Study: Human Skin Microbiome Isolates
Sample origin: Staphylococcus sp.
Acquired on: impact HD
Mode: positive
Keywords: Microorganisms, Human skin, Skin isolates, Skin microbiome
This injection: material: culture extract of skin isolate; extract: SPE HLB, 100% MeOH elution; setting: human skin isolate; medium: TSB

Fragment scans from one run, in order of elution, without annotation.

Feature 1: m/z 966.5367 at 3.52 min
#m/z I(rel)
169.1097 25
195.0915 13
197.1076 18
263.1237 160
264.1267 25
296.1837 15
310.1278 26
360.1825 1000
361.1856 227
362.1881 30
381.2053 60
382.2082 12
409.2016 166
410.2047 35
459.2552 34
480.2777 51
481.2809 13
508.2735 213
509.2765 58
510.2784 12
607.3445 85
608.3478 31

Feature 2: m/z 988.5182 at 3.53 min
#m/z I(rel)
189.0649 15
263.1237 42
264.1274 10
360.1826 236
361.1852 68
362.1879 12
381.2026 9
409.2025 26
410.2054 8
459.2565 8
508.2736 33
509.2762 14
607.3424 16
608.3464 9
841.4448 22
842.4539 9
944.4932 13
945.4979 8
960.4553 67
961.4584 35
962.4626 12
988.5180 1000

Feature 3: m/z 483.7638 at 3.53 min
#m/z I(rel)
70.0266 295
120.0505 106
140.0429 205
169.1096 714
185.0694 123
197.1072 662
263.1233 1000
264.1258 227
292.1163 120
294.1681 124
296.1833 552
297.1866 148
310.1273 262
360.1820 859
361.1852 237
367.2619 122
381.2057 274
393.2415 176
395.2576 615
396.2603 191
409.2007 381
410.2020 105

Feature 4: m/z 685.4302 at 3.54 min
#m/z I(rel)
70.0265 233
86.0607 486
183.1269 921
185.1426 750
211.1243 1000
213.1400 357
217.1147 277
229.1365 171
231.1523 803
245.1117 440
324.2168 371
342.1715 163
404.7201 242
441.3016 547
442.3047 160
455.2601 182
461.2638 180
510.7996 413
511.3007 256
567.3431 173
567.8447 158
685.4286 163

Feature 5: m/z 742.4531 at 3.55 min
#m/z I(rel)
127.0572 196
155.0557 491
183.1268 819
211.1244 1000
212.1275 131
217.1140 134
231.1524 315
245.1114 143
284.1254 260
302.1373 230
324.2168 387
370.2036 121
371.2004 147
399.1950 255
441.3015 718
442.3044 221
484.2883 223
512.2831 251
597.3749 155
625.3702 252
626.3734 112
742.4521 301

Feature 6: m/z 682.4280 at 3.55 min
#m/z I(rel)
86.0607 493
183.1266 509
185.1425 881
211.1241 636
213.1402 438
229.1364 587
231.1524 1000
324.2169 272
404.7191 265
441.3013 527
461.2638 302
461.7657 193
462.2708 250
510.7998 832
511.3011 578
511.8026 219
553.3449 220
567.3431 548
567.8441 394
568.3461 211
623.8868 265
624.3879 253

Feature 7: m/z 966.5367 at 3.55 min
#m/z I(rel)
169.1095 29
195.0914 15
197.1075 18
263.1235 154
264.1276 22
268.1871 11
296.1830 16
310.1273 24
360.1825 1000
361.1856 211
362.1884 27
381.2055 55
409.2013 158
410.2045 32
459.2548 29
480.2775 53
481.2802 14
508.2735 199
509.2764 55
510.2781 12
607.3444 76
608.3480 28

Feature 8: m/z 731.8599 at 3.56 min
#m/z I(rel)
70.0264 85
120.0499 45
129.0731 33
166.0615 91
169.1095 74
181.0753 34
197.1066 61
209.0723 39
217.1145 153
226.1365 230
229.1356 38
245.1105 47
263.1234 1000
264.1268 181
326.1586 49
326.1955 34
340.1224 86
360.1830 57
459.2013 38
585.3365 34
714.3843 122
715.3865 65

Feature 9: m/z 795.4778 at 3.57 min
#m/z I(rel)
86.0607 254
183.1268 250
199.0870 203
209.0720 178
211.1245 310
227.0844 184
231.1525 553
280.1517 362
308.1484 187
324.2170 162
326.1602 277
393.2421 278
421.2381 188
439.2495 225
441.3019 397
478.2623 195
566.3177 182
680.3942 233
680.8954 196
736.9374 196
737.4385 174
795.4778 1000

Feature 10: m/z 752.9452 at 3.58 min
#m/z I(rel)
70.0265 18
126.0260 17
183.1270 20
195.0912 24
197.1074 20
211.1245 29
263.1238 318
264.1272 52
308.1854 21
360.1826 1000
361.1859 246
362.1883 38
409.2380 18
429.2654 17
459.2555 31
537.3024 19
620.3413 14
638.3523 43
639.3537 17
650.3890 18
733.4285 17
751.4380 56

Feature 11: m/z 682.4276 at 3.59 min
#m/z I(rel)
70.0267 239
86.0610 509
183.1266 722
185.1425 627
197.1080 252
211.1243 1000
213.1407 344
217.1142 248
229.1363 378
231.1528 863
245.1116 463
263.1237 535
324.2175 383
360.1816 987
361.1866 226
441.3022 845
455.2611 205
461.2641 198
510.7980 492
511.3008 343
567.8434 198
568.3450 266

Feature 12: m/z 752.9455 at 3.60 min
#m/z I(rel)
70.0266 20
126.0256 18
183.1272 16
195.0914 24
197.1076 22
211.1248 26
263.1239 326
264.1270 54
308.1851 22
360.1825 1000
361.1858 251
362.1884 35
409.2378 20
459.2558 29
523.8134 14
537.3016 21
620.3414 14
638.3518 40
639.3555 16
650.3904 19
733.4270 16
751.4385 59

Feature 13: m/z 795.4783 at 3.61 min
#m/z I(rel)
86.0608 356
183.1268 344
199.0868 275
209.0725 260
211.1247 454
227.0842 238
231.1523 720
280.1514 493
308.1487 257
326.1592 314
393.2422 379
421.2387 256
439.2494 285
441.3016 511
478.2627 293
496.2725 227
566.3171 227
680.3926 252
680.8950 245
736.9365 201
737.4374 209
795.4778 1000

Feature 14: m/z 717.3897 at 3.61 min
#m/z I(rel)
70.0266 65
169.1096 218
189.0653 137
197.1070 70
245.0967 1000
246.1006 129
296.1835 65
310.1277 178
342.1713 132
381.2051 295
382.2082 65
409.2012 568
410.2037 149
455.2610 164
472.2877 76
480.2780 125
508.2733 495
509.2773 153
583.3228 534
584.3254 209
607.3459 144
682.3935 71

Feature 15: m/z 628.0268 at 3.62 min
#m/z I(rel)
70.0266 275
86.0608 537
118.0559 152
136.0474 1000
155.0564 111
169.1092 384
181.0744 676
183.1264 245
197.1073 236
211.1239 161
229.1367 275
231.1524 586
258.0924 123
263.1241 150
264.1201 102
275.0889 210
292.1155 967
293.1166 170
421.1646 486
422.1681 165
510.7988 112
617.2897 115

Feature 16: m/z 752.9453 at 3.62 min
#m/z I(rel)
70.0263 22
126.0253 21
183.1269 19
195.0916 26
197.1076 22
211.1245 27
263.1237 352
264.1270 60
296.1841 14
308.1851 25
360.1824 1000
361.1854 250
362.1883 34
409.2380 19
459.2552 29
537.3012 21
620.3409 16
638.3518 44
639.3544 17
650.3867 18
733.4290 17
751.4380 57

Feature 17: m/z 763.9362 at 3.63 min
#m/z I(rel)
70.0262 63
86.0604 39
126.0254 44
183.1265 220
184.1294 31
189.0654 44
195.0915 36
211.1245 202
212.1260 33
263.1236 290
264.1272 60
308.1838 48
360.1822 1000
361.1854 231
362.1882 40
382.1651 48
658.8659 46
707.3930 417
707.8940 412
708.3956 203
708.8954 63
763.9352 249

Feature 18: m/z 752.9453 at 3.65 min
#m/z I(rel)
70.0262 26
126.0256 22
183.1270 20
195.0914 27
197.1070 22
211.1241 27
263.1237 360
264.1265 60
308.1847 22
360.1824 1000
361.1852 246
362.1886 33
409.2384 23
459.2551 30
523.8117 14
537.3007 23
620.3407 16
638.3521 41
639.3528 15
650.3889 18
733.4283 14
751.4381 52

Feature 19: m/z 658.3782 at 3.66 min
#m/z I(rel)
70.0266 107
86.0607 53
120.0504 133
169.1103 65
183.1269 68
195.0919 55
197.1064 56
211.1230 103
217.1148 83
245.0970 1000
246.1002 133
308.1844 54
342.1708 222
427.2641 92
455.2597 196
456.2638 70
472.2874 96
486.2657 64
555.3284 54
583.3234 355
584.3258 140
638.3510 82

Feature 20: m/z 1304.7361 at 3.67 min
#m/z I(rel)
342.1717 59
381.2057 19
409.2014 71
427.2640 23
455.2607 162
456.2632 41
480.2762 31
508.2738 165
509.2768 39
555.3303 20
583.3230 349
584.3250 106
585.3262 23
607.3452 116
608.3474 35
682.3952 27
698.3892 1000
699.3922 373
700.3949 99
701.3964 17
797.4609 60
798.4612 24

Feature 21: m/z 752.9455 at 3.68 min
#m/z I(rel)
70.0268 32
120.0508 16
126.0259 26
169.1095 17
183.1270 28
189.0653 32
195.0917 29
197.1080 28
211.1245 32
263.1237 348
264.1267 56
308.1842 27
360.1825 1000
361.1856 253
362.1887 34
409.2392 17
459.2538 32
537.2986 22
638.3514 40
639.3536 17
650.3901 16
751.4377 50

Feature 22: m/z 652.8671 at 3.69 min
#m/z I(rel)
70.0263 388
86.0608 323
116.0399 572
120.0501 302
169.1090 584
197.1072 287
211.1246 239
217.1148 236
226.0996 287
227.0850 444
244.1119 227
245.0986 616
310.1283 418
342.1720 677
381.2049 637
409.2013 1000
410.2056 356
427.2621 226
455.2607 683
508.2742 688
583.3244 839
584.3181 369

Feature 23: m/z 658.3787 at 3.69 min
#m/z I(rel)
70.0264 141
86.0611 90
101.0373 73
120.0506 127
169.1095 80
183.1268 102
189.0653 162
197.1083 72
211.1240 132
229.1362 91
245.0967 1000
246.1001 145
263.1222 70
308.1833 91
342.1703 219
427.2625 96
455.2610 229
472.2852 91
486.2666 73
583.3248 336
584.3248 114
638.3515 100

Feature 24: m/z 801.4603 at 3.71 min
#m/z I(rel)
70.0264 101
169.1099 758
170.1135 99
183.1265 342
189.0650 108
197.1072 173
211.1246 363
338.1243 539
339.1266 103
342.2284 699
343.2313 128
409.2015 578
410.2049 161
437.1974 1000
438.2003 252
550.2853 352
551.2883 115
607.3074 171
681.4191 127
681.9216 101
711.3972 88
799.4828 106

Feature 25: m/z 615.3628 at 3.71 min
#m/z I(rel)
70.0262 569
86.0606 356
101.0374 268
116.0397 875
120.0503 559
169.1090 255
183.1267 303
211.1240 385
217.1139 462
226.1005 381
227.0850 500
245.1115 419
308.1852 317
314.1753 277
342.1701 1000
343.1742 298
427.2645 484
455.2609 656
456.2655 290
472.2885 320
583.3232 802
584.3269 368

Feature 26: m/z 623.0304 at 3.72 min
#m/z I(rel)
189.0654 69
269.9219 50
287.9330 43
289.9298 58
290.9137 42
331.9421 119
333.9391 42
351.9491 72
353.9470 46
393.9614 193
395.9608 42
413.9709 137
415.9659 116
455.9816 193
457.9785 53
475.9888 203
477.9851 361
540.0043 1000
541.0069 95
558.0146 323
623.0324 842

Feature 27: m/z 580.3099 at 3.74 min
#m/z I(rel)
70.0263 419
84.0085 171
86.0607 614
118.0559 323
167.0573 198
169.1095 1000
195.0549 222
197.1075 210
213.0673 232
231.1517 461
241.0643 166
263.1243 147
338.1239 206
424.2067 336
478.2247 152
500.2816 237
500.9508 158

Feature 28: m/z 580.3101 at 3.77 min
#m/z I(rel)
70.0264 411
86.0609 594
118.0561 292
167.0577 179
169.1097 1000
195.0548 205
197.1078 182
213.0676 146
231.1522 412
241.0642 148
338.1254 165
409.2006 129
424.2085 332
478.2286 148
500.2820 212
500.9513 173

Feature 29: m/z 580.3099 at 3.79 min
#m/z I(rel)
70.0265 574
84.0088 143
86.0611 701
118.0559 337
167.0572 235
169.1096 1000
195.0553 201
197.1073 262
213.0676 310
231.1525 446
263.1238 246
338.1270 248
424.2057 311
478.2303 150
500.2831 240

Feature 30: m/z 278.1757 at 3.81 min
#m/z I(rel)
91.0194 382
105.0371 574
115.0233 135
117.0392 617
129.0408 203
141.0420 94
155.0599 398
178.0540 299
179.0620 359
191.0634 1000
192.0700 223
193.0795 142
203.0646 332
204.0720 287
205.0803 493
217.0805 93
218.0894 631
219.0931 99
233.1145 780
234.1174 107
251.0648 78
278.1761 342

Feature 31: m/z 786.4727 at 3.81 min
#m/z I(rel)
70.0256 188
86.0608 549
183.1265 551
189.0661 154
211.1250 623
231.1523 1000
232.1554 183
280.1514 294
324.2172 333
393.2406 431
394.2448 143
421.2375 353
441.3013 639
442.3035 163
478.2606 431
552.3192 225
552.8203 177
566.3181 283
566.8203 241
614.8456 209
615.3465 192
671.8907 153

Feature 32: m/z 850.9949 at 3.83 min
#m/z I(rel)
70.0264 120
86.0607 229
169.1099 637
183.1268 282
197.1079 130
211.1239 334
231.1521 634
324.2175 180
338.1241 452
381.2047 101
409.2013 761
410.2050 187
437.1972 1000
438.1989 230
441.3009 477
442.3053 154
508.2723 248
550.2851 427
551.2880 117
607.3102 218
630.8392 124
631.3406 102

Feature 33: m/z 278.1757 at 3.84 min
#m/z I(rel)
91.0195 499
105.0373 541
115.0230 138
117.0392 665
129.0412 215
141.0424 82
155.0593 367
178.0548 351
179.0623 369
191.0636 1000
192.0695 241
193.0785 184
203.0652 355
204.0724 335
205.0800 595
217.0831 113
218.0898 662
219.0928 122
233.1144 726
234.1181 91
251.0659 80
278.1750 275

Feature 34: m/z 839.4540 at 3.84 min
#m/z I(rel)
169.1095 190
227.0841 212
263.1259 152
296.1837 76
310.1273 162
340.1755 121
342.1723 78
381.2047 306
382.2068 82
409.2010 835
410.2041 202
455.2606 134
480.2773 232
489.2335 290
490.2368 93
508.2738 1000
509.2766 296
583.3223 517
584.3253 186
607.3436 378
608.3456 157
809.4232 106

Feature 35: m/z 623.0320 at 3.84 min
#m/z I(rel)
189.0650 91
269.9222 48
289.9298 70
290.9147 44
291.9247 42
329.9452 50
331.9429 118
351.9499 75
353.9463 45
373.9560 48
391.9661 39
393.9632 226
413.9705 137
415.9656 134
455.9825 185
457.9776 63
475.9892 222
477.9851 365
540.0037 1000
541.0061 91
558.0147 313
623.0316 887

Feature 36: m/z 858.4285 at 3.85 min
#m/z I(rel)
86.0616 73
169.1092 137
183.1263 86
189.0652 106
197.1069 64
211.1242 82
231.1526 86
263.1237 57
381.2060 87
409.2012 257
410.2066 59
437.1973 124
508.2714 144
550.2855 61
555.2518 95
583.3276 58
607.3419 57
727.3627 89
727.8575 76
728.3587 58
783.8987 79
858.4282 1000

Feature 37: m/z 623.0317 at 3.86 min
#m/z I(rel)
189.0651 91
287.9339 49
289.9304 72
290.9138 42
291.9242 46
311.9364 43
331.9422 132
351.9503 85
353.9443 50
373.9557 43
393.9631 241
395.9597 44
413.9696 147
415.9655 150
455.9820 192
457.9760 64
475.9887 255
477.9846 398
540.0040 1000
541.0056 94
558.0144 331
623.0314 866

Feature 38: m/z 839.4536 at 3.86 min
#m/z I(rel)
86.0607 111
120.0503 114
169.1094 279
189.0647 170
227.0846 242
263.1243 232
310.1300 114
340.1759 139
342.1737 115
360.1823 160
381.2050 444
409.2013 995
410.2052 184
455.2604 149
480.2779 281
489.2343 333
508.2745 1000
509.2780 329
583.3221 530
584.3223 217
607.3464 380
608.3442 181

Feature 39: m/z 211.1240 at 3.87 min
#m/z I(rel)
69.0312 58
70.0262 772
72.0061 61
86.0618 359
98.0266 687
114.0605 558
126.0985 56
127.0568 78
130.9743 87
134.9949 80
138.0998 599
148.9862 71
149.0796 64
153.0395 300
154.0487 1000
155.0533 97
155.1313 166
166.0962 112
183.1272 663
185.0483 63
194.0967 144
211.1228 965

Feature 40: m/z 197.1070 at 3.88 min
#m/z I(rel)
70.0263 410
72.0429 86
98.0259 378
98.9401 44
100.0413 111
111.9944 51
118.0309 45
124.0820 508
124.9904 63
126.0481 37
127.0586 53
130.9706 52
141.1112 167
150.9447 51
152.0834 61
153.0382 131
154.0476 1000
155.0529 42
169.1090 238
180.0797 56
195.0891 69
197.1086 470

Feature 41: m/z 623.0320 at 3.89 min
#m/z I(rel)
189.0651 67
269.9220 47
289.9302 76
290.9134 50
291.9248 43
331.9424 132
333.9399 40
351.9508 104
353.9459 45
373.9559 45
393.9634 233
395.9579 47
413.9701 139
415.9660 134
455.9825 210
457.9798 58
475.9893 221
477.9850 388
540.0038 1000
541.0065 90
558.0153 336
623.0317 858

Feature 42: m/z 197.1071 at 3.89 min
#m/z I(rel)
70.0266 302
72.0420 160
92.9870 47
98.0270 369
98.9433 77
100.0421 162
111.9974 79
116.9558 56
124.0814 464
132.9300 40
137.0417 123
141.1121 131
152.0808 51
153.0411 84
154.0473 1000
155.0548 51
169.1098 313
180.0784 84
197.1060 279

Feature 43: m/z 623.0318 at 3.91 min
#m/z I(rel)
269.9219 47
287.9331 42
289.9297 76
290.9144 41
331.9424 126
333.9378 42
351.9494 86
353.9464 45
373.9563 46
393.9634 237
395.9580 42
413.9705 151
415.9657 143
455.9825 209
457.9776 59
475.9893 219
477.9853 375
478.9849 38
540.0038 1000
541.0072 101
558.0159 327
623.0326 827

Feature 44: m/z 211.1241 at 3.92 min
#m/z I(rel)
70.0264 404
72.0043 86
83.9799 81
86.0594 198
92.9875 66
98.0260 662
99.0322 78
112.9583 91
114.0600 398
122.9937 95
127.0589 129
137.0435 87
138.1003 732
148.9845 119
153.0391 190
154.0473 934
155.0533 82
155.1281 198
166.1002 131
183.1263 386
197.1078 83
211.1235 1000

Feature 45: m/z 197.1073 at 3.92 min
#m/z I(rel)
70.0266 445
72.0411 91
96.0119 42
98.0259 342
98.9419 124
100.0422 195
111.9939 104
113.0408 75
124.0823 283
124.9907 44
125.0846 37
137.0417 83
141.1117 56
142.9291 39
150.9439 33
153.0397 160
154.0476 1000
169.1094 223
180.0785 60
195.0933 38
197.1065 308

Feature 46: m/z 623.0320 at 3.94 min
#m/z I(rel)
125.9625 42
269.9215 52
287.9340 47
289.9291 68
290.9142 48
291.9258 41
329.9478 49
331.9423 135
351.9497 96
373.9562 43
393.9632 258
395.9567 48
413.9695 161
415.9653 127
455.9818 216
457.9787 65
475.9894 224
477.9852 374
540.0034 1000
541.0057 110
558.0142 323
623.0313 832

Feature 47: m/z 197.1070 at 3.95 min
#m/z I(rel)
70.0266 299
72.0418 43
98.0258 516
98.9412 99
100.0393 44
111.9972 36
121.0461 53
124.0827 362
125.0396 40
132.9287 36
136.9893 38
137.0417 61
141.1114 174
150.9461 34
153.0392 143
153.0762 35
154.0474 1000
155.0526 90
169.1094 272
180.0789 36
195.0927 52
197.1059 356

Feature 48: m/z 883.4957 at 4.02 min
#m/z I(rel)
86.0606 430
120.0508 460
129.0729 270
166.0606 311
186.1026 260
215.0834 293
223.0870 228
229.1007 191
299.1945 212
328.1759 1000
329.1777 185
370.1672 464
399.2527 171
427.2485 316
443.2065 217
556.2942 199
643.3304 167
668.3793 323
700.3533 201
781.4594 296
799.4237 180
883.4937 277

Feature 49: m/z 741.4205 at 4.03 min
#m/z I(rel)
70.0265 31
86.0600 59
120.0505 55
155.0570 33
171.0520 33
183.1273 50
189.0650 42
211.1224 50
227.0996 105
231.1511 72
255.0963 512
256.1011 74
263.1246 43
283.0939 1000
284.0968 180
380.1518 924
381.1557 274
382.1582 47
465.2426 83
493.2398 225
494.2411 63
622.0215 52

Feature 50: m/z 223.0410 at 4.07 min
#m/z I(rel)
91.0220 99
92.9860 104
98.9416 76
130.9730 122
132.9808 102
140.0123 73
148.9835 139
151.0013 71
169.0105 207
178.9418 95
189.0036 120
190.9796 681
191.9779 200
194.9747 78
207.0119 910
208.0132 80
208.9919 1000
209.9911 302
210.9925 84
214.9656 115

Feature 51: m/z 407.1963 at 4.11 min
#m/z I(rel)
70.0264 36
84.0455 18
86.0600 17
102.0224 19
110.0399 19
120.0504 55
129.0717 48
130.9725 29
136.0481 31
148.9867 26
169.1078 34
197.1067 45
211.1217 51
266.1452 19
308.1137 18
317.1291 17
320.1487 18
333.1600 22
351.1313 193
369.1892 31
405.2541 17
407.1958 1000

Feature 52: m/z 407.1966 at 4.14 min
#m/z I(rel)
70.0272 118
102.0211 54
103.0226 56
105.0370 139
110.0368 73
113.0293 60
116.0394 59
120.0514 56
122.0636 69
129.0724 67
130.9737 94
136.0466 86
197.1077 140
211.1228 71
231.0372 72
266.1434 41
317.0378 72
335.0438 72
351.1319 134
352.1376 85
405.2392 73
407.1945 1000

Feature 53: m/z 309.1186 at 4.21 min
#m/z I(rel)
92.9880 42
111.9980 40
115.0051 98
120.0497 51
121.0031 42
139.0562 47
148.9853 132
309.1173 1000

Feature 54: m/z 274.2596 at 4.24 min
#m/z I(rel)
88.0418 94
102.0583 39
105.0393 40
106.0530 139
130.9711 32
154.0437 25
191.0669 32
230.2294 54
256.2466 187
257.2535 41
274.2589 1000

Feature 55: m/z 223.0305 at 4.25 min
#m/z I(rel)
98.9422 88
130.9719 206
138.9874 100
148.9959 1000
158.0026 76
158.9440 50
166.9920 65
207.0152 53
208.9935 53

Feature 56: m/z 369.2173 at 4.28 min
#m/z I(rel)
84.0445 131
84.9923 351
105.0387 67
119.0593 69
120.0521 73
133.0721 194
135.0518 64
137.0332 64
147.0908 145
160.0630 96
161.0728 259
162.0731 62
165.0284 118
175.0877 1000
176.0922 123
188.0586 103
193.1013 115
197.1075 79
203.0881 138
221.0975 517
268.1194 78
351.2079 151

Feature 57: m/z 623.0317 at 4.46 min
#m/z I(rel)
269.9223 52
289.9291 68
290.9131 47
329.9453 44
331.9428 135
333.9377 43
351.9509 90
353.9465 56
373.9540 51
393.9631 247
395.9594 43
413.9700 164
415.9658 149
455.9828 220
457.9773 82
475.9906 229
477.9854 402
478.9814 50
540.0037 1000
541.0071 92
558.0144 354
623.0319 940

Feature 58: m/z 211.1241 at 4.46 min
#m/z I(rel)
70.0272 613
72.0066 67
86.0616 197
92.9864 103
98.0258 693
110.0281 109
111.9962 153
114.0592 162
116.9548 89
127.0577 119
130.9709 86
138.0998 967
140.1158 72
153.0401 99
154.0476 1000
155.0524 88
155.1280 117
165.1147 66
166.0992 138
183.1264 390
194.0971 97
211.1233 707

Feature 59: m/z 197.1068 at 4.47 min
#m/z I(rel)
70.0265 584
72.0416 148
92.9868 63
98.0266 528
98.9415 75
100.0427 109
111.9958 145
112.0796 45
124.0821 552
126.0477 115
127.0567 43
141.1113 123
152.0797 90
153.0399 158
153.1121 73
154.0477 1000
155.0534 85
169.1100 320
195.0889 50
197.1066 452

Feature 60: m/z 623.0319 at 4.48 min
#m/z I(rel)
125.9623 46
269.9222 52
287.9341 44
289.9298 79
290.9136 53
291.9251 51
331.9429 136
351.9503 107
373.9558 53
393.9626 250
395.9589 44
413.9693 163
415.9649 157
455.9815 194
457.9777 63
475.9886 240
477.9847 420
478.9805 44
540.0038 1000
541.0057 92
558.0153 328
623.0316 907

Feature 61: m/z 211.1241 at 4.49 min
#m/z I(rel)
68.0095 51
70.0264 437
72.0064 66
86.0610 253
92.9886 51
98.0265 441
111.9960 49
114.0595 262
126.0467 49
127.0561 81
134.9930 59
137.0437 49
138.1000 665
152.0421 57
153.0399 183
154.0478 1000
155.1287 279
166.0985 90
169.1062 46
183.1268 420
194.0963 46
211.1252 639

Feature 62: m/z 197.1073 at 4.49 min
#m/z I(rel)
70.0277 267
72.0426 171
80.0117 43
98.0266 525
98.9422 70
100.0444 103
109.0436 47
111.9945 63
124.0834 446
125.0411 59
126.0582 56
137.0435 112
141.1105 158
152.0801 43
153.0388 147
154.0480 1000
155.0568 92
169.1092 351
180.0791 123
195.0904 93
197.1080 326

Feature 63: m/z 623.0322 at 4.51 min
#m/z I(rel)
269.9216 55
289.9291 70
290.9147 45
329.9465 42
331.9433 123
333.9382 48
349.9533 40
351.9493 81
353.9467 51
373.9559 53
393.9633 223
395.9590 39
413.9698 148
415.9657 136
455.9828 186
457.9774 56
475.9893 234
477.9845 391
540.0037 1000
541.0037 82
558.0140 317
623.0314 812
